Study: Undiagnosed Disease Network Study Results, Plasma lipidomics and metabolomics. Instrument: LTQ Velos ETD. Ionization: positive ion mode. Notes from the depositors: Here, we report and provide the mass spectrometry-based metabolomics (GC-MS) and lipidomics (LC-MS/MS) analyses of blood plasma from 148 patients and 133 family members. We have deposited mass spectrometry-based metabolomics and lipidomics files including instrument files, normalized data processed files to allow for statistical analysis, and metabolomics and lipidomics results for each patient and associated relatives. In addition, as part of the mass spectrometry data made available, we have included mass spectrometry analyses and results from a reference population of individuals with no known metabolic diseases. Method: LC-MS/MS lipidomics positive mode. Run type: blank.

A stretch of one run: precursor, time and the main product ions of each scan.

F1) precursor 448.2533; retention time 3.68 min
{99.0438 : 16, 113.0554 : 14, 115.0043 : 17, 123.1093 : 15, 169.0748 : 37, 318.1832 : 37, 413.2416 : 34, 430.3220 : 29, 431.2245 : 100, 448.2575 : 16}

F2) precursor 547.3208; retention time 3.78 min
{417.2522 : 53, 447.4382 : 15, 449.0031 : 22, 459.2376 : 18, 487.1615 : 35, 489.2829 : 27, 512.3680 : 26, 528.6533 : 30, 529.3845 : 100, 530.2912 : 72}

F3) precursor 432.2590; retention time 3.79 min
{99.0687 : 8, 113.0896 : 8, 345.2971 : 9, 373.3021 : 21, 375.2615 : 10, 387.3382 : 12, 397.3804 : 13, 398.2615 : 21, 415.3373 : 87, 416.2766 : 100}

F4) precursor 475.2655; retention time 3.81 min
{113.1288 : 7, 123.1368 : 8, 157.1212 : 7, 346.3157 : 9, 399.3108 : 9, 401.1288 : 6, 441.2805 : 20, 457.3185 : 8, 458.3973 : 19, 459.2562 : 100}

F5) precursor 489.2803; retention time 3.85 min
{359.3036 : 22, 391.1674 : 13, 401.2129 : 17, 429.2737 : 24, 431.3002 : 18, 443.4304 : 17, 454.3372 : 33, 471.3352 : 100, 472.3729 : 73, 480.8433 : 77}

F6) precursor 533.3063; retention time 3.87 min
{403.3276 : 35, 445.0888 : 15, 473.2801 : 28, 475.1867 : 37, 489.2982 : 11, 497.4275 : 16, 498.3681 : 21, 515.2499 : 100, 516.3460 : 64, 524.8566 : 48}

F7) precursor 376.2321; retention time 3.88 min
{97.0804 : 11, 99.0540 : 35, 113.0274 : 10, 115.0831 : 8, 123.1012 : 10, 157.0722 : 52, 169.1732 : 9, 341.2017 : 39, 358.3045 : 20, 359.2133 : 100}

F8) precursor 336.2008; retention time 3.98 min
{97.1092 : 11, 99.0690 : 12, 101.1307 : 12, 123.1415 : 17, 276.2134 : 12, 290.1674 : 14, 300.2608 : 13, 301.1883 : 13, 318.2257 : 100, 319.2798 : 47}

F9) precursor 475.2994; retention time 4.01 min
{111.0199 : 6, 113.1055 : 7, 123.0886 : 8, 157.1001 : 8, 346.2960 : 9, 399.2402 : 8, 441.1455 : 27, 457.5111 : 7, 458.4780 : 20, 459.2789 : 100}

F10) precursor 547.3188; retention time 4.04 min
{416.7538 : 15, 417.3636 : 35, 459.2033 : 18, 487.2512 : 30, 511.3368 : 14, 512.3863 : 21, 528.5812 : 27, 529.4144 : 100, 530.3121 : 57, 538.6010 : 15}

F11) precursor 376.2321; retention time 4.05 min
{97.0463 : 11, 99.0629 : 37, 113.1468 : 11, 157.0602 : 51, 169.1983 : 8, 299.0720 : 7, 313.2292 : 7, 341.1992 : 37, 358.3462 : 26, 359.1898 : 100}

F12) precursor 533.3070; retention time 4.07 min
{403.3070 : 32, 445.3781 : 22, 457.3653 : 20, 473.2969 : 56, 475.3144 : 23, 489.4088 : 16, 498.3651 : 33, 515.3495 : 100, 516.4073 : 86, 524.9095 : 74}

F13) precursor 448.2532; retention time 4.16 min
{97.0989 : 17, 109.0967 : 16, 115.0205 : 22, 123.0325 : 18, 141.0960 : 17, 157.0505 : 18, 169.1627 : 36, 318.2463 : 40, 413.3059 : 28, 431.2531 : 100}

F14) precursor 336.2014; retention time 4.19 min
{99.0649 : 10, 115.1147 : 11, 123.1291 : 11, 141.0878 : 13, 222.2823 : 11, 248.0951 : 15, 276.1706 : 11, 300.2324 : 14, 318.2389 : 100, 319.1915 : 46}

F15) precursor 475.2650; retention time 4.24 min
{113.0826 : 6, 123.1532 : 10, 137.0966 : 5, 346.3008 : 9, 399.2946 : 7, 416.3312 : 6, 441.2958 : 17, 457.4317 : 7, 458.4432 : 18, 459.3337 : 100}

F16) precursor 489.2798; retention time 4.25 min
{359.1911 : 8, 401.2281 : 13, 429.1747 : 24, 431.1412 : 13, 445.2632 : 12, 453.4726 : 8, 454.2578 : 18, 471.1991 : 100, 472.2870 : 79, 480.9134 : 64}

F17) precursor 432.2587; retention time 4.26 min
{113.0879 : 6, 123.0586 : 5, 157.0986 : 5, 302.2239 : 7, 355.2003 : 6, 369.1805 : 5, 381.2139 : 6, 397.2191 : 12, 414.2747 : 8, 415.2134 : 100}

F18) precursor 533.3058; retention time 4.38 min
{403.2775 : 36, 435.2328 : 8, 445.2364 : 16, 459.3423 : 9, 473.3634 : 29, 475.3221 : 16, 498.3718 : 26, 515.3309 : 100, 516.4089 : 45, 525.0115 : 33}

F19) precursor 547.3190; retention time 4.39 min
{417.2819 : 46, 459.3460 : 15, 487.3607 : 31, 489.3206 : 28, 503.3100 : 13, 511.4258 : 15, 512.3690 : 34, 528.5910 : 19, 529.3940 : 100, 530.4142 : 67}

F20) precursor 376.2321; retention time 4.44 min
{97.0892 : 11, 99.0791 : 36, 113.0615 : 9, 123.0941 : 9, 157.0677 : 53, 169.1440 : 8, 299.2157 : 8, 341.2155 : 36, 358.2704 : 21, 359.1984 : 100}

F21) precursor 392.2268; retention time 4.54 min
{99.0347 : 28, 113.0882 : 26, 115.1423 : 14, 141.0711 : 16, 157.0399 : 23, 356.3090 : 14, 357.2704 : 42, 373.2414 : 16, 374.2512 : 68, 375.2305 : 100}

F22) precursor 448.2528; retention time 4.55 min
{97.0714 : 14, 99.1028 : 15, 115.0750 : 17, 123.1203 : 14, 157.1228 : 15, 169.0593 : 24, 318.1917 : 34, 413.2289 : 23, 430.3513 : 32, 431.2334 : 100}

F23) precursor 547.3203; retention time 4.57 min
{417.3563 : 33, 447.3757 : 12, 459.3280 : 18, 487.3498 : 25, 489.3823 : 20, 512.3023 : 36, 528.5232 : 22, 529.3837 : 100, 530.3867 : 56, 538.6318 : 15}

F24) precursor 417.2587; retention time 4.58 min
{99.0319 : 13, 113.0902 : 10, 123.1489 : 9, 157.1084 : 9, 341.2002 : 16, 355.2860 : 9, 373.3573 : 10, 383.2683 : 20, 400.4731 : 22, 401.2364 : 100}

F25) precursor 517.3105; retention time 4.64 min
{255.1424 : 15, 327.1729 : 17, 387.2351 : 28, 429.2820 : 16, 457.2371 : 22, 459.1994 : 16, 481.2458 : 16, 482.3326 : 24, 499.2937 : 100, 500.2799 : 79}

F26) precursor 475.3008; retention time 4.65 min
{113.1035 : 8, 123.1078 : 9, 137.0644 : 6, 157.1733 : 7, 346.2583 : 14, 399.2444 : 9, 441.3262 : 24, 457.3583 : 9, 458.4241 : 21, 459.3116 : 100}

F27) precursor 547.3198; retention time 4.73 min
{417.3563 : 42, 459.3008 : 15, 473.1064 : 13, 487.1562 : 31, 489.2556 : 18, 501.3470 : 12, 512.3196 : 29, 528.5218 : 18, 529.3580 : 100, 530.3141 : 74}

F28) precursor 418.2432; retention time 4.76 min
{99.0435 : 70, 103.0791 : 44, 111.0458 : 52, 123.0796 : 100, 137.0961 : 53, 181.0656 : 45, 358.8655 : 50, 359.1790 : 48, 376.0728 : 45, 379.4289 : 47}

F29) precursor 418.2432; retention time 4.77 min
{331.2288 : 13, 359.2317 : 15, 361.3951 : 12, 363.3663 : 8, 373.2773 : 14, 383.3069 : 12, 384.2902 : 12, 400.6539 : 12, 401.3372 : 100, 402.2442 : 37}

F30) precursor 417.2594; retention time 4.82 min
{99.0344 : 11, 123.0361 : 7, 157.0810 : 12, 341.3108 : 10, 355.1849 : 6, 358.2643 : 6, 373.2595 : 11, 383.2343 : 19, 400.4010 : 23, 401.2295 : 100}

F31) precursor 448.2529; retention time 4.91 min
{97.0809 : 20, 99.1040 : 25, 123.0654 : 20, 157.1411 : 18, 169.0956 : 35, 318.2013 : 41, 403.1225 : 21, 413.3690 : 32, 430.5023 : 48, 431.2557 : 100}

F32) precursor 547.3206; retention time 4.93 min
{417.3813 : 36, 459.3761 : 18, 487.3110 : 25, 489.3758 : 13, 503.3997 : 16, 512.3434 : 22, 528.5186 : 18, 529.5281 : 100, 530.3708 : 57, 538.4373 : 13}

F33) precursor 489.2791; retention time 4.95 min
{359.2287 : 11, 401.3095 : 13, 429.1555 : 22, 431.1145 : 13, 443.3251 : 13, 453.3892 : 15, 454.2693 : 16, 471.1654 : 100, 472.2852 : 51, 480.7632 : 60}

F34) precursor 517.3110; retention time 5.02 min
{300.0085 : 15, 387.2231 : 26, 429.3192 : 21, 457.2987 : 30, 459.3073 : 17, 481.3885 : 13, 482.2978 : 20, 498.7061 : 13, 499.3691 : 100, 500.2733 : 54}

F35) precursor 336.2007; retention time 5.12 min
{97.0688 : 10, 99.0683 : 10, 101.1105 : 11, 123.1055 : 14, 222.1609 : 13, 248.2341 : 10, 276.2010 : 9, 301.1940 : 13, 318.2851 : 100, 319.1816 : 40}

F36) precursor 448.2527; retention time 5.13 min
{112.9911 : 16, 115.0785 : 16, 123.0622 : 17, 157.0708 : 17, 169.0462 : 26, 318.0958 : 43, 413.2487 : 36, 430.2849 : 39, 431.1838 : 100, 448.2505 : 21}

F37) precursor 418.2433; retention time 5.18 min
{99.0449 : 14, 113.0470 : 6, 123.0618 : 11, 157.0555 : 9, 341.2852 : 14, 355.2268 : 7, 373.2115 : 8, 383.0927 : 26, 400.2661 : 24, 401.1850 : 100}

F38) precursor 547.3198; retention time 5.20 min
{417.2867 : 26, 459.4373 : 11, 487.3595 : 25, 489.3723 : 16, 503.1849 : 9, 511.3637 : 10, 512.3732 : 19, 528.5688 : 17, 529.4425 : 100, 530.3604 : 59}

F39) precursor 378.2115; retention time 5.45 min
{97.1149 : 34, 99.1274 : 60, 111.0862 : 29, 113.1293 : 33, 115.1413 : 51, 141.0873 : 41, 157.0938 : 40, 248.2025 : 29, 360.1451 : 100, 361.1027 : 71}

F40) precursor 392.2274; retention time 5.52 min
{99.0511 : 27, 113.0769 : 32, 123.0407 : 15, 149.0060 : 15, 157.0358 : 27, 356.4027 : 16, 357.3099 : 32, 373.4295 : 33, 374.2858 : 71, 375.2135 : 100}

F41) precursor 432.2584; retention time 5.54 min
{99.0240 : 5, 113.0521 : 6, 123.0305 : 5, 302.2630 : 5, 355.2463 : 5, 369.1980 : 4, 381.2421 : 5, 397.2164 : 13, 414.3883 : 14, 415.2253 : 100}

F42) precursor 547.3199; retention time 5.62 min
{417.2604 : 20, 459.3462 : 13, 487.3805 : 20, 489.2419 : 18, 501.4930 : 9, 511.4558 : 9, 512.3788 : 14, 528.5175 : 13, 529.4580 : 100, 530.4210 : 55}

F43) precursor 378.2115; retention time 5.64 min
{97.1265 : 53, 111.1226 : 36, 113.1508 : 40, 115.0670 : 49, 123.0898 : 48, 141.1550 : 37, 157.0383 : 42, 248.0974 : 52, 360.3015 : 100, 361.2583 : 77}

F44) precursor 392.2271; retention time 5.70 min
{97.1246 : 21, 99.0698 : 37, 113.0416 : 30, 157.1171 : 27, 329.2342 : 14, 331.9738 : 15, 357.2716 : 30, 373.2585 : 25, 374.3059 : 100, 375.1813 : 88}

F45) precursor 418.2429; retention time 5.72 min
{97.1270 : 9, 99.0474 : 13, 113.0794 : 9, 157.1070 : 15, 341.1884 : 13, 355.2817 : 9, 358.3631 : 9, 383.2194 : 24, 400.4249 : 38, 401.2545 : 100}

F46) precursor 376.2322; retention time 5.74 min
{97.1281 : 11, 99.0690 : 34, 113.0432 : 10, 123.0675 : 8, 157.0566 : 41, 316.2112 : 7, 341.2409 : 28, 357.3694 : 8, 358.3660 : 31, 359.2357 : 100}

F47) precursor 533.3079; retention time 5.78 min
{403.2805 : 24, 445.3426 : 16, 471.4774 : 12, 473.2330 : 44, 475.3607 : 21, 497.3484 : 15, 498.3461 : 19, 515.4216 : 100, 516.3677 : 53, 524.7712 : 41}

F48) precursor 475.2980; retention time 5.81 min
{123.0987 : 9, 157.1448 : 6, 346.2659 : 9, 399.3027 : 7, 419.3080 : 6, 420.2919 : 25, 441.1636 : 21, 457.3984 : 10, 458.3539 : 17, 459.3060 : 100}

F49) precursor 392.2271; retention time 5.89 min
{97.1226 : 18, 98.9579 : 24, 112.9965 : 26, 123.1160 : 17, 127.0944 : 13, 157.1181 : 21, 357.2783 : 41, 373.2671 : 25, 374.2991 : 100, 375.1823 : 85}

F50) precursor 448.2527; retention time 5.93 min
{97.0592 : 16, 99.0592 : 19, 123.1589 : 17, 169.0620 : 32, 318.2271 : 50, 403.2544 : 20, 413.0676 : 40, 429.3796 : 30, 430.3659 : 45, 431.2309 : 100}

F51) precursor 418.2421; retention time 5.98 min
{123.1089 : 9, 275.2733 : 8, 331.3475 : 15, 359.2868 : 14, 361.3847 : 13, 363.2516 : 45, 373.4049 : 11, 383.3977 : 17, 401.3304 : 100, 402.2029 : 38}

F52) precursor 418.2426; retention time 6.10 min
{97.0314 : 10, 99.0499 : 14, 113.0382 : 11, 157.1412 : 10, 341.1514 : 9, 373.1267 : 8, 382.6544 : 10, 383.3398 : 22, 400.3565 : 27, 401.2014 : 100}

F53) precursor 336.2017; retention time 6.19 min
{123.1147 : 9, 222.2563 : 17, 248.1925 : 12, 276.1578 : 16, 278.3076 : 10, 290.2912 : 10, 300.2198 : 17, 317.2426 : 13, 318.2396 : 100, 319.1722 : 50}

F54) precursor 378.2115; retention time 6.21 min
{85.0958 : 16, 99.0735 : 61, 111.1433 : 26, 123.1424 : 39, 141.1506 : 23, 142.0638 : 21, 248.1672 : 41, 343.1891 : 18, 360.3022 : 100, 361.1844 : 71}

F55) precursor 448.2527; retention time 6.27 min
{99.0521 : 21, 115.0214 : 19, 141.1249 : 19, 169.0661 : 26, 318.2104 : 34, 403.2748 : 26, 413.3376 : 30, 429.4205 : 26, 430.3812 : 54, 431.2341 : 100}

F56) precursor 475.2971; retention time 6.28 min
{123.0680 : 8, 157.0664 : 8, 346.2471 : 10, 399.2967 : 9, 419.2880 : 23, 420.2526 : 59, 441.3422 : 18, 457.3830 : 16, 458.4755 : 29, 459.2971 : 100}

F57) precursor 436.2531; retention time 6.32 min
{99.0790 : 23, 157.0887 : 31, 321.2985 : 14, 373.3220 : 15, 376.2751 : 18, 400.3778 : 18, 401.3109 : 23, 417.3910 : 54, 418.3866 : 100, 419.3300 : 51}

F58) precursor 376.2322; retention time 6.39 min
{99.0369 : 38, 111.1468 : 9, 113.0618 : 10, 157.0353 : 54, 169.1459 : 8, 299.2685 : 7, 316.2078 : 10, 341.2744 : 35, 358.4356 : 33, 359.2121 : 100}

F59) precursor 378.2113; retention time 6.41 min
{97.1200 : 74, 99.0027 : 58, 115.0721 : 70, 123.1570 : 49, 141.1662 : 43, 157.0676 : 62, 159.1726 : 24, 248.2090 : 63, 360.4200 : 100, 361.2136 : 91}

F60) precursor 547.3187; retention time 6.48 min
{417.2240 : 21, 459.3849 : 11, 487.3106 : 13, 489.1386 : 12, 503.3981 : 7, 511.4041 : 8, 512.3223 : 11, 528.6178 : 20, 529.4384 : 100, 530.3781 : 68}

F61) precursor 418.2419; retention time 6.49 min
{97.0477 : 10, 99.0271 : 19, 113.0604 : 10, 157.1132 : 12, 341.1144 : 21, 355.2327 : 9, 383.2061 : 32, 399.3344 : 11, 400.3435 : 38, 401.2201 : 100}

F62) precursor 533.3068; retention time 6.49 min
{95.0859 : 54, 97.0642 : 52, 99.0438 : 63, 111.0809 : 57, 123.0414 : 100, 123.0799 : 52, 123.1173 : 60, 133.0858 : 80, 255.1192 : 51, 515.3686 : 67}

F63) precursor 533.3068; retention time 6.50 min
{403.2415 : 18, 445.2714 : 19, 473.2705 : 34, 475.2724 : 15, 497.4213 : 10, 498.3975 : 12, 514.4614 : 13, 515.3710 : 100, 516.3048 : 38, 524.8178 : 39}

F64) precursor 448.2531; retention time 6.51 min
{99.0392 : 25, 115.0753 : 21, 141.1046 : 23, 169.0618 : 27, 318.2366 : 48, 403.3391 : 26, 413.2948 : 36, 429.4156 : 35, 430.3900 : 48, 431.2191 : 100}

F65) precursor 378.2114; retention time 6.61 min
{97.0659 : 36, 99.0382 : 47, 111.1411 : 32, 113.0530 : 41, 115.0616 : 39, 123.1183 : 27, 141.1414 : 30, 156.9989 : 40, 360.2668 : 100, 361.2566 : 68}

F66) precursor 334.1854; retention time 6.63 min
{97.0894 : 25, 99.1034 : 20, 101.0721 : 42, 113.0477 : 30, 115.1072 : 29, 149.0871 : 21, 169.0826 : 21, 171.1152 : 29, 316.2349 : 53, 317.1370 : 100}

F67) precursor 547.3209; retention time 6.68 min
{417.3506 : 12, 459.4395 : 11, 485.4877 : 8, 487.3852 : 16, 489.3380 : 14, 501.2405 : 6, 511.3597 : 9, 528.6879 : 19, 529.4360 : 100, 530.3895 : 46}

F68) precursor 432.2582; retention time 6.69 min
{99.0649 : 6, 113.0346 : 6, 123.0676 : 5, 171.1447 : 4, 302.2426 : 5, 355.2874 : 6, 381.2691 : 5, 397.1133 : 14, 413.4820 : 6, 415.3071 : 100}

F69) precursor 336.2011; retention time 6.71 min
{115.1460 : 9, 123.0369 : 11, 164.1190 : 9, 274.1856 : 9, 276.2271 : 17, 278.2144 : 12, 301.1460 : 10, 318.2139 : 100, 319.1977 : 28, 336.2032 : 45}

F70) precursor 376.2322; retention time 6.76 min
{97.0820 : 13, 99.0373 : 39, 115.1504 : 9, 123.1114 : 13, 157.0376 : 54, 169.1100 : 10, 341.1747 : 41, 357.3831 : 11, 358.4024 : 32, 359.1878 : 100}

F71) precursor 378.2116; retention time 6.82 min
{97.1217 : 44, 99.1303 : 71, 113.0558 : 38, 115.0885 : 52, 123.1487 : 35, 157.1616 : 36, 248.1913 : 39, 359.3744 : 30, 360.3528 : 100, 361.2334 : 82}

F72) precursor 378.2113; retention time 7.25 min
{97.0953 : 37, 99.0193 : 44, 113.1081 : 29, 123.0402 : 26, 141.1219 : 28, 157.0490 : 36, 318.1609 : 27, 359.2931 : 24, 360.2933 : 100, 361.1632 : 61}

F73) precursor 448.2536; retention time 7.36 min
{99.0766 : 26, 141.1859 : 49, 169.1319 : 32, 289.1046 : 29, 290.2729 : 30, 318.3116 : 37, 403.2395 : 31, 413.3233 : 34, 430.3885 : 60, 431.2532 : 100}

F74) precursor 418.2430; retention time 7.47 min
{275.1614 : 8, 331.3970 : 15, 359.3098 : 15, 361.3015 : 11, 363.2777 : 36, 383.3752 : 11, 384.3268 : 9, 400.4507 : 7, 401.3265 : 100, 402.2429 : 23}

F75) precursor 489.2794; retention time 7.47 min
{95.0853 : 58, 97.0643 : 56, 109.1009 : 100, 113.0597 : 50, 121.1008 : 52, 123.0420 : 63, 123.0803 : 76, 123.1163 : 54, 133.0858 : 77, 471.3358 : 65}

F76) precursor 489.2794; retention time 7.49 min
{401.3348 : 22, 429.3148 : 27, 431.2440 : 15, 443.3881 : 12, 445.0223 : 15, 453.3805 : 12, 470.4883 : 17, 471.3355 : 100, 472.3470 : 40, 480.8432 : 50}

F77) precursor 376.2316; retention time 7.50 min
{97.0661 : 11, 99.1142 : 33, 113.1499 : 11, 123.1341 : 9, 157.0470 : 53, 299.2333 : 10, 316.1267 : 9, 341.2908 : 37, 358.3485 : 31, 359.1849 : 100}

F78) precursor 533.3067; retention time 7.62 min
{403.4585 : 14, 445.3819 : 12, 473.3018 : 26, 475.3730 : 18, 487.4184 : 8, 489.3793 : 7, 497.4078 : 12, 515.3259 : 100, 516.3541 : 26, 524.9168 : 46}

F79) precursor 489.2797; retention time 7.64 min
{359.2238 : 13, 401.4018 : 16, 429.3219 : 16, 431.3672 : 15, 453.4031 : 14, 454.3539 : 12, 470.7783 : 19, 471.4200 : 100, 472.2916 : 52, 480.8068 : 47}

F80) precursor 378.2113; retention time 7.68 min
{97.1320 : 35, 99.0293 : 46, 113.1112 : 30, 123.1207 : 24, 141.0968 : 34, 157.0194 : 28, 248.1656 : 37, 359.3298 : 28, 360.2936 : 100, 361.2581 : 88}

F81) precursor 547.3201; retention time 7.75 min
{417.2707 : 22, 459.3863 : 12, 487.2617 : 19, 489.1566 : 15, 511.3794 : 14, 512.4060 : 10, 528.5254 : 16, 529.4414 : 100, 530.3883 : 51, 538.8121 : 7}

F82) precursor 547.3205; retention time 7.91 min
{417.3104 : 18, 459.2646 : 15, 487.2394 : 20, 489.3438 : 11, 503.2274 : 11, 511.4225 : 11, 512.2921 : 15, 528.5992 : 22, 529.4258 : 100, 530.3460 : 45}

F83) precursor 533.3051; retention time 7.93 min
{403.2263 : 21, 445.3116 : 14, 473.3325 : 32, 475.3794 : 16, 487.4931 : 20, 498.3856 : 15, 514.8001 : 24, 515.5372 : 100, 516.4532 : 27, 524.9250 : 51}

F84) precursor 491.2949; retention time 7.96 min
{113.0226 : 12, 123.1516 : 15, 362.1924 : 32, 403.4226 : 18, 432.2768 : 19, 447.4410 : 19, 457.3723 : 26, 473.3973 : 54, 474.4047 : 100, 475.2774 : 50}

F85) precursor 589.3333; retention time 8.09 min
{97.0647 : 78, 113.0595 : 49, 123.0416 : 100, 123.0800 : 93, 137.0566 : 88, 155.0681 : 48, 195.0997 : 52, 211.0946 : 44, 251.1237 : 41, 255.1193 : 73}

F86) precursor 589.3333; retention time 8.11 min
{459.2873 : 49, 501.3282 : 34, 529.3238 : 34, 531.3801 : 27, 545.1222 : 24, 553.3339 : 27, 554.3667 : 26, 570.7863 : 34, 571.4595 : 100, 572.3826 : 40}

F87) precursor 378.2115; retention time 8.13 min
{97.0529 : 42, 99.0575 : 47, 110.9976 : 28, 115.0346 : 43, 123.1199 : 34, 157.0808 : 53, 248.1504 : 25, 359.4455 : 28, 360.2607 : 100, 361.2433 : 60}

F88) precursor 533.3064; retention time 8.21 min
{403.2020 : 22, 445.4731 : 13, 473.3092 : 21, 475.3610 : 21, 487.4636 : 15, 497.4820 : 14, 514.8455 : 23, 515.4576 : 100, 516.3624 : 32, 524.8561 : 59}

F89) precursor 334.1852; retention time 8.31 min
{101.1289 : 27, 113.0990 : 21, 115.1257 : 18, 157.0499 : 15, 167.0686 : 20, 169.1382 : 27, 171.1967 : 18, 299.2643 : 15, 316.2079 : 65, 317.2192 : 100}

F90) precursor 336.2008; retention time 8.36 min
{95.1172 : 10, 97.1232 : 10, 123.1286 : 10, 276.2119 : 13, 278.3326 : 14, 294.2427 : 10, 300.3172 : 14, 317.7167 : 16, 318.3636 : 100, 319.2887 : 54}

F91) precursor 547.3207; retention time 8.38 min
{417.3631 : 20, 459.4189 : 10, 487.2733 : 18, 489.3293 : 18, 503.3971 : 9, 511.4651 : 8, 512.4415 : 10, 528.5416 : 16, 529.4473 : 100, 530.3851 : 41}

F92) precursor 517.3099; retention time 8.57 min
{329.1593 : 12, 387.2212 : 29, 429.3117 : 11, 443.3419 : 16, 457.3764 : 25, 459.3113 : 19, 481.3969 : 17, 482.2007 : 22, 499.3283 : 100, 500.2794 : 55}

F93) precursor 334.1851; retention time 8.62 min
{97.1228 : 17, 101.1210 : 27, 113.0812 : 22, 115.1410 : 22, 149.1700 : 17, 157.1833 : 21, 169.0713 : 21, 171.1334 : 29, 316.2727 : 53, 317.2485 : 100}

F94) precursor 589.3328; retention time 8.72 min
{459.2676 : 39, 501.2785 : 24, 515.3600 : 13, 529.2986 : 25, 531.4024 : 31, 553.3112 : 15, 554.3329 : 14, 570.6837 : 23, 571.4581 : 100, 572.4038 : 21}

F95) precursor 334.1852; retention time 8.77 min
{97.1287 : 33, 101.0632 : 31, 109.1245 : 23, 113.1077 : 28, 115.1204 : 24, 169.0274 : 36, 171.1620 : 30, 299.0521 : 28, 316.2302 : 73, 317.2635 : 100}

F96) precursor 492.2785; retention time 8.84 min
{123.0930 : 18, 157.1250 : 12, 362.2851 : 33, 432.3071 : 24, 434.3015 : 14, 457.3383 : 20, 473.4045 : 44, 474.4188 : 100, 475.2910 : 69, 483.3326 : 15}

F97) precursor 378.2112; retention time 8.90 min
{99.0837 : 59, 111.1135 : 36, 113.0667 : 36, 115.0574 : 40, 123.0873 : 32, 141.0886 : 31, 157.0452 : 46, 318.1951 : 30, 360.3337 : 82, 361.2647 : 100}

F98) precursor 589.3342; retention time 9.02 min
{459.2169 : 34, 501.2469 : 34, 513.2900 : 15, 527.6082 : 15, 529.3721 : 45, 531.4559 : 23, 554.4949 : 25, 570.8190 : 27, 571.5862 : 100, 572.4448 : 46}

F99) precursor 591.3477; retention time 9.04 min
{309.3657 : 10, 461.3001 : 23, 503.3035 : 19, 517.2803 : 13, 531.3551 : 28, 533.3874 : 14, 547.2097 : 11, 555.4009 : 11, 573.3147 : 100, 574.3807 : 56}

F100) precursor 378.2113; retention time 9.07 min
{97.0288 : 58, 99.1298 : 60, 113.0624 : 60, 115.1511 : 51, 123.1373 : 38, 157.1095 : 50, 248.1698 : 44, 359.3623 : 29, 360.3639 : 100, 361.2834 : 79}

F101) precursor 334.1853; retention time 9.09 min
{97.0861 : 35, 99.1059 : 26, 101.0761 : 30, 113.1282 : 28, 115.1032 : 24, 157.1369 : 23, 169.1250 : 24, 171.1043 : 38, 316.2141 : 92, 317.1763 : 100}

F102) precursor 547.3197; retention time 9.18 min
{417.3708 : 19, 459.4317 : 9, 471.4022 : 6, 487.4369 : 22, 489.3544 : 12, 511.3074 : 7, 512.3803 : 8, 529.3391 : 100, 530.4120 : 41, 538.5659 : 6}

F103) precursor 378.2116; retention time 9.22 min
{99.0929 : 65, 101.0555 : 37, 113.1402 : 39, 115.0621 : 35, 123.1449 : 35, 157.1540 : 45, 248.1501 : 37, 318.2469 : 31, 360.3068 : 100, 361.2343 : 99}

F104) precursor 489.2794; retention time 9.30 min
{317.2915 : 8, 356.9822 : 9, 401.2688 : 18, 429.2084 : 23, 431.2631 : 20, 445.2783 : 9, 470.4763 : 10, 471.3692 : 100, 472.2876 : 40, 480.8441 : 62}

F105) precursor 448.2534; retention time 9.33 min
{99.0572 : 24, 141.1246 : 33, 169.1230 : 34, 289.0780 : 18, 290.2338 : 23, 318.2275 : 39, 413.2669 : 33, 429.4198 : 21, 430.3738 : 43, 431.2971 : 100}

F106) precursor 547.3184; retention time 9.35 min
{309.3068 : 8, 417.2807 : 17, 459.4193 : 11, 487.2036 : 27, 489.2691 : 14, 501.4145 : 9, 503.3989 : 8, 512.3687 : 11, 529.3159 : 100, 530.3369 : 36}

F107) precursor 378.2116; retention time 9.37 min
{97.0988 : 39, 99.0313 : 42, 111.1531 : 38, 115.0826 : 37, 123.0974 : 41, 157.0266 : 39, 248.0411 : 44, 359.6868 : 46, 360.3248 : 57, 361.1520 : 100}

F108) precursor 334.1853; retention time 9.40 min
{97.1331 : 44, 101.0900 : 38, 113.1139 : 23, 115.0921 : 25, 157.0704 : 29, 169.1140 : 32, 171.1335 : 35, 299.2378 : 27, 316.1999 : 87, 317.2187 : 100}

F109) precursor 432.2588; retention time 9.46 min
{283.3249 : 7, 321.0298 : 11, 322.9377 : 10, 333.3870 : 7, 373.3171 : 12, 375.2629 : 11, 387.2720 : 9, 397.3188 : 10, 415.4176 : 100, 416.2699 : 70}

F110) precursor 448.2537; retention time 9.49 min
{141.1112 : 32, 157.1172 : 23, 169.0752 : 31, 290.1783 : 26, 318.1658 : 44, 403.2001 : 26, 413.2841 : 27, 429.3588 : 20, 430.4134 : 58, 431.2232 : 100}

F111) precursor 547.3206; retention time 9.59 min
{309.3522 : 8, 417.2856 : 25, 459.4155 : 10, 487.2240 : 23, 489.3476 : 14, 503.3839 : 8, 512.3467 : 11, 528.6241 : 20, 529.4839 : 100, 530.4757 : 37}

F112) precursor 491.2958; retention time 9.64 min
{157.0932 : 17, 362.2592 : 38, 432.2547 : 26, 447.3820 : 13, 456.2811 : 18, 457.2783 : 22, 473.4770 : 44, 474.4196 : 100, 475.3464 : 51, 483.8288 : 25}

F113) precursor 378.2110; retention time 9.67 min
{99.1073 : 65, 111.0815 : 28, 113.1401 : 43, 137.1730 : 24, 141.0936 : 30, 157.1093 : 57, 248.2589 : 40, 343.2703 : 30, 360.3346 : 100, 361.2160 : 78}

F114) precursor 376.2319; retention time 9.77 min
{97.0529 : 13, 99.0570 : 43, 113.0454 : 10, 123.0583 : 10, 157.0608 : 58, 169.1187 : 12, 341.2782 : 43, 357.3101 : 9, 358.3194 : 37, 359.1957 : 100}

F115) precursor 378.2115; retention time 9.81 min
{97.0849 : 45, 99.0567 : 59, 113.0112 : 35, 115.1029 : 43, 122.9600 : 45, 157.0202 : 39, 248.2148 : 38, 318.3211 : 27, 360.3245 : 100, 361.2710 : 70}

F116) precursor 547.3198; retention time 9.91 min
{417.3427 : 20, 459.4154 : 15, 487.4172 : 23, 489.3109 : 20, 501.4823 : 10, 503.3064 : 11, 512.4035 : 12, 528.4056 : 19, 529.4095 : 100, 530.3824 : 46}

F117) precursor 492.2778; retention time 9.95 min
{123.1493 : 16, 157.0960 : 14, 362.2965 : 27, 432.3203 : 28, 456.5503 : 16, 457.3406 : 26, 473.3631 : 40, 474.4511 : 100, 475.2738 : 55, 483.8128 : 20}

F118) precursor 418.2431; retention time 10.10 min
{127.1359 : 9, 275.0610 : 10, 289.2125 : 7, 331.3309 : 11, 359.3178 : 18, 361.2595 : 14, 363.3095 : 15, 383.3514 : 14, 401.3568 : 100, 402.2741 : 33}
